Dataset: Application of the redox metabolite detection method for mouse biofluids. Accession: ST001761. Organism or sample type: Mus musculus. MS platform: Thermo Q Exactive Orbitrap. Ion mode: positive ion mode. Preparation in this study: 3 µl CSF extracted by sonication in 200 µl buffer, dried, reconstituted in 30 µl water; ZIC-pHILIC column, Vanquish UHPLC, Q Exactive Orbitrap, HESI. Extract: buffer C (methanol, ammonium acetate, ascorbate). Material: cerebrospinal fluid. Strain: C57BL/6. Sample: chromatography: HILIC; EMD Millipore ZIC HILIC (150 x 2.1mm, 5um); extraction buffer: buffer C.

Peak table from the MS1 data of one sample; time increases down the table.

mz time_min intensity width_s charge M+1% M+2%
177.112 14.54 2.5e4 45 - - -
153.127 14.54 2.2e4 51 - - -
354.284 14.54 2.1e4 15 - - -
112.039 14.54 2.0e4 36 - - -
452.880 14.54 1.9e4 12 - - -
101.071 14.54 1.9e4 20 - - -
261.946 14.54 1.9e4 17 - - -
144.175 14.54 1.6e4 11 - - -
292.908 14.54 1.6e4 12 - - -
218.895 14.56 3.1e4 71 - - -
143.154 14.56 3.1e4 21 - - -
252.123 14.56 2.9e4 44 - - -
153.139 14.56 2.6e4 11 - - -
222.149 14.56 1.9e4 20 - - -
131.086 14.59 3.1e4 131 - - -
512.415 14.59 2.8e4 99 - - -
131.118 14.59 2.6e4 24 - - -
183.138 14.59 2.3e4 20 - - -
139.087 14.59 2.3e4 42 - - -
89.071 14.59 2.1e4 30 - - -
268.104 14.61 3.9e4 167 - - -
472.339 14.61 3.6e4 98 - - -
156.102 14.61 3.1e4 35 - - -
100.039 14.61 3.0e4 209 - - -
197.154 14.61 2.6e4 47 - - -
417.238 14.61 2.2e4 20 - - -
278.247 14.61 2.0e4 14 - - -
141.066 14.61 2.0e4 6 - - -
113.071 14.61 1.9e4 17 - - -
108.081 14.61 1.8e4 15 - - -
172.141 14.61 1.8e4 17 - - -
305.268 14.64 2.6e4 83 - - -
273.253 14.64 2.5e4 9 - - -
235.154 14.64 2.2e4 23 - - -
109.076 14.64 1.7e4 20 - - -
101.060 14.66 4.2e4 66 - - -
254.175 14.66 2.8e4 95 - - -
111.117 14.66 2.7e4 86 - - -
685.202 14.66 2.3e4 24 - - -
266.914 14.66 1.9e4 15 - - -
175.111 14.69 6.8e4 26 - - -
415.211 14.69 3.2e4 106 - - -
211.169 14.69 3.2e4 50 - - -
278.269 14.69 2.3e4 62 - - -
425.287 14.69 2.0e4 20 - - -
249.108 14.71 1.1e5 6 - - -
147.076 14.71 9.5e4 6 - - -
197.101 14.71 8.6e4 24 - - -
130.097 14.71 7.4e4 26 - - -
185.118 14.71 5.3e4 35 - - -
221.003 14.71 3.7e4 14 - - -
70.065 14.71 3.6e4 42 - - -
185.135 14.71 3.3e4 17 - - -
185.120 14.71 3.2e4 24 - - -
185.092 14.71 3.0e4 59 - - -
104.107 14.71 2.9e4 27 - - -
118.123 14.71 2.7e4 68 - - -
116.016 14.71 2.6e4 15 - - -
185.153 14.71 2.4e4 14 - - -
101.107 14.71 2.4e4 15 - - -
126.128 14.71 2.3e4 18 - - -
759.220 14.71 2.2e4 45 - - -
193.122 14.71 2.0e4 17 - - -
195.088 14.71 1.9e4 33 - - -
184.130 14.74 8.7e4 27 - - -
150.112 14.74 8.4e4 480 - - -
158.092 14.74 8.3e4 29 - - -
175.127 14.74 5.8e4 20 - - -
117.102 14.74 5.4e4 84 - - -
179.064 14.74 3.4e4 143 - - -
142.086 14.74 2.8e4 320 - - -
332.005 14.74 2.5e4 57 - - -
239.128 14.74 2.3e4 17 - - -
493.408 14.74 2.2e4 30 - - -
157.108 14.74 2.1e4 14 - - -
175.181 14.74 2.0e4 15 - - -
153.102 14.74 1.9e4 18 - - -
139.018 14.76 9.1e4 9 - - -
175.113 14.76 7.2e4 30 - - -
167.104 14.76 4.4e4 27 - - -
91.054 14.76 4.0e4 81 - - -
219.083 14.76 3.6e4 20 - - -
175.108 14.76 2.6e4 29 - - -
122.084 14.76 2.6e4 27 - - -
112.095 14.76 2.5e4 14 - - -
229.199 14.76 1.9e4 17 - - -
174.112 14.79 2.4e4 15 - - -
207.109 14.81 5.1e4 20 - - -
116.071 14.84 6.2e4 29 - - -
185.136 14.84 4.2e4 18 - - -
138.105 14.84 3.6e4 17 - - -
187.132 14.84 3.1e4 38 - - -
142.134 14.84 2.9e4 164 - - -
169.086 14.84 2.7e4 80 - - -
152.071 14.84 2.1e4 23 - - -
137.096 14.84 2.1e4 12 - - -
120.089 14.86 8.6e4 47 - - -
225.196 14.86 3.9e4 73 - - -
570.456 14.86 3.1e4 115 - - -
132.110 14.86 3.1e4 244 - - -
242.914 14.86 3.0e4 42 - - -
164.107 14.86 1.9e4 11 - - -
195.138 14.89 2.1e4 17 - - -
308.885 14.91 3.4e4 163 - - -
220.919 14.91 3.0e4 213 - - -
103.131 14.91 3.0e4 92 - - -
129.091 14.91 1.9e4 32 - - -
167.081 14.94 3.1e4 202 - - -
122.060 14.94 3.1e4 323 - - -
136.076 14.94 2.5e4 53 - - -
378.900 14.94 2.3e4 14 - - -
284.149 14.94 1.7e4 14 - - -
274.910 14.96 3.6e4 171 - - -
101.071 14.96 2.6e4 47 - - -
533.387 14.96 2.2e4 15 - - -
109.076 14.96 2.0e4 15 - - -
417.040 14.96 1.8e4 18 - - -
98.984 14.99 4.7e4 131 - - -
84.044 14.99 2.9e4 62 - - -
210.112 14.99 2.6e4 21 - - -
121.076 14.99 2.5e4 101 - - -
185.092 14.99 2.5e4 20 - - -
153.139 14.99 2.3e4 57 - - -
80.049 14.99 2.3e4 32 - - -
157.086 14.99 2.0e4 17 - - -
133.101 14.99 1.9e4 26 - - -
150.091 14.99 1.9e4 8 - - -
130.933 15.01 3.3e4 228 - - -
126.066 15.01 2.9e4 78 - - -
154.948 15.01 2.8e4 29 - - -
759.220 15.01 2.7e4 20 - - -
290.269 15.01 2.6e4 20 - - -
126.103 15.01 2.1e4 15 - - -
166.123 15.01 2.1e4 9 - - -
177.112 15.01 2.1e4 12 - - -
300.201 15.01 2.0e4 42 - - -
140.107 15.04 3.0e4 77 - - -
127.123 15.04 2.5e4 8 - - -
121.101 15.04 2.3e4 20 - - -
400.254 15.04 2.2e4 17 - - -
261.946 15.04 2.1e4 24 - - -
170.129 15.04 2.0e4 29 - - -
314.147 15.04 1.9e4 15 - - -
159.065 15.06 2.5e4 17 - - -
116.002 15.06 2.3e4 18 - - -
208.133 15.06 2.1e4 23 - - -
289.273 15.09 2.2e4 33 - - -
154.123 15.09 2.1e4 53 - - -
362.897 15.09 2.0e4 9 - - -
112.076 15.09 1.9e4 11 - - -
87.092 15.12 7.1e4 136 - - -
75.093 15.12 4.5e4 103 - - -
153.102 15.12 2.6e4 23 - - -
196.105 15.12 2.3e4 8 - - -
112.039 15.12 2.1e4 20 - - -
137.096 15.12 1.9e4 11 - - -
129.066 15.14 2.6e4 26 - - -
280.162 15.14 2.2e4 23 - - -
183.138 15.14 2.2e4 15 - - -
209.165 15.14 2.2e4 23 - - -
354.284 15.14 1.8e4 18 - - -
140.959 15.17 2.6e4 44 - - -
195.138 15.17 2.2e4 17 - - -
139.018 15.19 9.9e4 32 - - -
242.914 15.19 3.2e4 131 - - -
708.487 15.19 2.5e4 32 - - -
239.128 15.19 2.3e4 9 - - -
180.102 15.22 2.8e4 51 - - -
151.121 15.22 2.2e4 17 - - -
179.990 15.22 1.7e4 17 - - -
284.294 15.22 1.6e4 15 - - -
136.950 15.24 1.0e5 426 - - -
154.086 15.24 3.5e4 374 - - -
460.269 15.24 3.3e4 167 - - -
362.209 15.24 2.7e4 38 - - -
131.118 15.24 2.1e4 27 - - -
170.925 15.24 1.8e4 12 - - -
220.177 15.27 2.6e4 152 - - -
102.013 15.27 2.4e4 11 - - -
452.880 15.27 2.2e4 32 - - -
144.102 15.27 2.1e4 18 - - -
577.412 15.27 1.9e4 11 - - -
170.154 15.27 1.8e4 15 - - -
143.048 15.27 1.7e4 12 - - -
120.044 15.29 3.0e4 127 - - -
166.046 15.29 2.6e4 54 - - -
156.102 15.29 2.4e4 18 - - -
215.164 15.29 1.9e4 35 - - -
292.908 15.29 1.8e4 12 - - -
189.135 15.32 8.8e4 24 - - -
123.080 15.32 2.7e4 185 - - -
221.110 15.32 2.7e4 62 - - -
201.160 15.32 2.6e4 124 - - -
99.055 15.32 2.4e4 30 - - -
294.206 15.32 2.0e4 29 - - -
760.217 15.32 1.9e4 20 - - -
220.133 15.34 3.3e4 105 - - -
224.185 15.34 3.1e4 62 - - -
285.200 15.34 3.0e4 59 - - -
234.149 15.34 2.7e4 148 - - -
